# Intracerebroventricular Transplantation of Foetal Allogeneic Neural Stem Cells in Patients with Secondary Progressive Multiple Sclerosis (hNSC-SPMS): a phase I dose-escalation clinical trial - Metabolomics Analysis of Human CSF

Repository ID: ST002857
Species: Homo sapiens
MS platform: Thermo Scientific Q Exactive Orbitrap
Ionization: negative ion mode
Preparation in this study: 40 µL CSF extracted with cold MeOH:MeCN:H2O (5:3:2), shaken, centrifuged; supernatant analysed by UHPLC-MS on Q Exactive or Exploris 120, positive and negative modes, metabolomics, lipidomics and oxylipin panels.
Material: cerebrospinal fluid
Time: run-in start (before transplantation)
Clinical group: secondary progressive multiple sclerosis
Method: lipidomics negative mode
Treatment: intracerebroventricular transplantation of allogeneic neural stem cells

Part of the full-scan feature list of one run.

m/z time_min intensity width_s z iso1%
885.550 3.23 5.4e4 4 1 47
669.142 3.23 4.9e4 4 - -
729.109 3.23 2.3e4 16 - -
689.113 3.23 2.0e4 3 - -
392.074 3.23 1.8e4 7 - -
204.114 3.23 1.7e4 3 - -
167.019 3.23 1.6e4 4 - -
174.113 3.23 1.6e4 7 - -
953.124 3.24 7.8e4 16 - -
711.449 3.24 6.0e4 5 1 46
827.174 3.24 5.2e4 8 1 68
325.311 3.24 3.0e4 6 - -
892.232 3.24 2.7e4 5 - -
891.231 3.24 2.2e4 2 - -
449.098 3.24 2.0e4 11 - -
821.567 3.24 1.8e4 7 - -
1116.264 3.24 1.8e4 6 - -
250.156 3.24 1.5e4 4 - -
956.156 3.25 1.1e5 7 1 87
876.147 3.25 7.5e4 16 1 72
875.145 3.25 7.2e4 16 - -
759.567 3.25 2.9e4 4 - -
224.129 3.25 2.6e4 34 - -
983.206 3.25 2.0e4 4 - -
284.162 3.25 1.9e4 24 - -
432.124 3.25 1.6e4 5 - -
713.053 3.26 9.0e4 7 - -
929.133 3.26 6.7e4 6 1 82
345.034 3.26 2.9e4 22 - -
835.134 3.26 2.8e4 6 - -
977.190 3.26 2.3e4 6 1 89
271.941 3.26 1.6e4 6 - -
150.055 3.27 1.7e4 6 - -
985.207 3.27 1.4e4 4 - -
177.103 3.27 2.0e4 22 - -
829.173 3.29 2.8e4 8 - -
339.327 3.29 8.1e4 7 1 27
157.097 3.29 5.9e4 81 - -
344.039 3.29 3.0e4 27 - -
188.010 3.29 2.3e4 21 - -
365.032 3.29 2.1e4 13 - -
1044.173 3.29 1.8e4 4 - -
208.950 3.29 1.6e4 3 - -
614.131 3.29 1.4e4 3 - -
192.114 3.30 2.7e4 24 - -
843.660 3.30 2.1e4 7 - -
337.236 3.31 2.5e4 36 - -
188.971 3.31 2.1e4 21 - -
419.051 3.31 1.8e4 4 - -
285.027 3.31 1.5e4 3 - -
359.015 3.32 1.2e5 29 - -
941.206 3.32 1.2e5 3 1 84
952.235 3.32 9.5e4 3 1 83
767.206 3.32 4.6e4 5 - -
238.990 3.32 3.5e4 31 - -
269.013 3.32 2.6e4 28 - -
769.204 3.32 2.4e4 3 - -
453.395 3.32 2.2e4 5 - -
318.994 3.32 2.0e4 22 - -
156.102 3.32 1.7e4 6 - -
951.236 3.32 7.3e4 3 - -
299.007 3.32 4.6e4 24 - -
329.022 3.32 3.8e4 21 - -
615.161 3.32 2.6e4 5 - -
752.195 3.32 2.2e4 2 - -
965.250 3.32 2.0e4 3 1 91
441.018 3.32 1.6e4 10 - -
653.144 3.33 9.2e4 4 1 44
563.130 3.33 7.1e4 5 1 48
747.566 3.33 4.0e4 7 - -
157.061 3.33 2.9e4 72 - -
737.538 3.33 2.8e4 2 - -
189.007 3.33 2.6e4 28 - -
237.029 3.33 2.4e4 21 - -
177.967 3.33 2.1e4 21 - -
167.090 3.33 2.0e4 29 - -
288.182 3.33 2.0e4 6 - -
204.114 3.33 2.0e4 19 - -
1191.282 3.33 1.6e4 3 1 95
185.092 3.33 1.5e4 3 - -
283.029 3.34 7.9e4 24 - -
675.126 3.34 5.7e4 2 1 62
344.999 3.34 4.7e4 26 - -
764.552 3.34 3.5e4 4 1 51
222.977 3.34 3.3e4 27 - -
208.109 3.34 3.1e4 17 - -
768.206 3.34 2.8e4 6 - -
594.630 3.34 2.6e4 9 - -
379.004 3.34 2.6e4 15 - -
583.102 3.34 2.5e4 8 - -
204.026 3.34 2.3e4 32 - -
376.988 3.34 2.2e4 22 - -
765.168 3.34 1.7e4 2 - -
161.071 3.34 1.6e4 18 - -
787.599 3.34 5.9e4 4 1 51
739.481 3.34 3.7e4 3 - -
847.626 3.34 2.6e4 8 - -
888.625 3.34 2.6e4 3 - -
194.981 3.34 2.2e4 26 - -
819.157 3.34 1.9e4 3 - -
375.043 3.34 1.8e4 14 - -
670.142 3.34 1.7e4 3 - -
237.124 3.34 1.5e4 34 - -
226.108 3.34 1.5e4 5 - -
330.984 3.34 1.4e4 4 - -
965.197 3.35 5.4e4 16 - -
533.352 3.35 4.5e4 19 - -
864.577 3.35 4.3e4 4 1 69
237.992 3.35 3.1e4 27 - -
1028.158 3.35 3.0e4 11 1 60
393.963 3.35 2.1e4 7 - -
272.151 3.35 1.4e4 22 - -
790.563 3.36 6.8e4 4 1 48
1025.164 3.36 5.1e4 17 1 82
563.469 3.36 2.5e4 4 - -
360.977 3.36 1.5e4 23 - -
1085.130 3.36 1.3e4 7 - -
353.343 3.37 4.2e4 5 - -
360.017 3.37 2.2e4 27 - -
299.051 3.37 1.9e4 7 - -
826.561 3.37 1.8e4 2 - -
993.174 3.37 1.6e4 2 - -
262.156 3.37 1.5e4 24 - -
343.037 3.37 9.2e4 28 - -
802.561 3.37 2.2e4 3 - -
172.993 3.37 2.0e4 21 - -
300.026 3.37 1.8e4 16 - -
210.124 3.37 1.7e4 33 - -
150.055 3.37 1.5e4 40 - -
227.140 3.37 1.5e4 31 - -
196.097 3.37 1.5e4 57 - -
271.941 3.37 1.4e4 19 - -
244.155 3.37 1.2e4 68 - -
1042.244 3.38 7.5e4 4 1 103
1017.224 3.38 6.2e4 3 1 66
1016.226 3.38 4.4e4 4 - -
1015.225 3.38 4.3e4 4 - -
1026.254 3.38 3.9e4 2 1 78
1025.255 3.38 3.3e4 3 - -
866.591 3.38 3.1e4 5 - -
501.416 3.38 2.8e4 5 - -
1115.214 3.38 1.7e4 15 - -
775.598 3.38 1.6e4 6 - -
534.355 3.38 1.6e4 23 - -
279.172 3.38 1.4e4 6 - -
229.930 3.39 1.5e4 7 - -
194.093 3.39 1.4e4 4 - -
842.591 3.40 7.5e4 5 1 56
374.992 3.40 4.3e4 30 - -
222.680 3.40 3.7e4 4 - -
180.102 3.40 3.4e4 31 - -
171.113 3.40 3.1e4 74 - -
819.155 3.40 2.5e4 2 - -
241.156 3.40 1.8e4 29 - -
189.984 3.40 1.5e4 23 - -
188.082 3.40 1.5e4 2 - -
166.098 3.40 1.5e4 33 - -
125.071 3.40 1.4e4 39 - -
135.055 3.40 1.3e4 2 - -
967.197 3.41 5.8e4 16 - -
966.197 3.41 5.3e4 16 - -
286.166 3.41 3.7e4 21 - -
155.082 3.41 2.5e4 44 - -
878.146 3.41 2.2e4 11 - -
1116.212 3.41 2.1e4 15 - -
367.358 3.41 6.8e4 5 1 25
824.581 3.41 1.9e4 4 - -
746.514 3.41 1.7e4 4 - -
580.071 3.41 1.6e4 4 - -
284.991 3.41 1.5e4 18 - -
270.146 3.41 1.3e4 12 - -
984.209 3.42 2.1e4 3 - -
969.192 3.42 1.8e4 8 - -
646.132 3.42 1.5e4 6 - -
154.050 3.42 1.2e4 4 - -
182.093 3.42 1.2e4 8 - -
789.614 3.43 1.1e5 4 1 41
778.561 3.43 1.8e4 6 - -
1099.273 3.43 1.3e4 2 - -
804.578 3.43 1.0e5 6 1 55
900.596 3.43 5.9e4 5 1 49
1117.264 3.43 4.7e4 3 1 88
1116.265 3.43 4.0e4 3 - -
1091.243 3.43 3.7e4 2 1 79
892.609 3.43 3.0e4 5 1 56
960.605 3.43 2.7e4 4 1 69
1089.245 3.43 2.4e4 3 1 103
886.580 3.43 1.9e4 3 - -
1100.273 3.43 1.8e4 2 - -
852.613 3.43 1.3e4 2 - -
821.568 3.44 9.4e4 5 1 49
794.548 3.44 8.1e4 3 1 58
520.394 3.44 2.0e4 12 - -
267.172 3.44 1.8e4 28 - -
976.582 3.44 1.3e4 2 - -
744.554 3.45 2.0e4 7 - -
748.529 3.45 1.4e4 2 - -
815.629 3.45 1.4e4 2 - -
127.086 3.45 1.2e4 56 - -
868.608 3.46 1.1e5 6 1 53
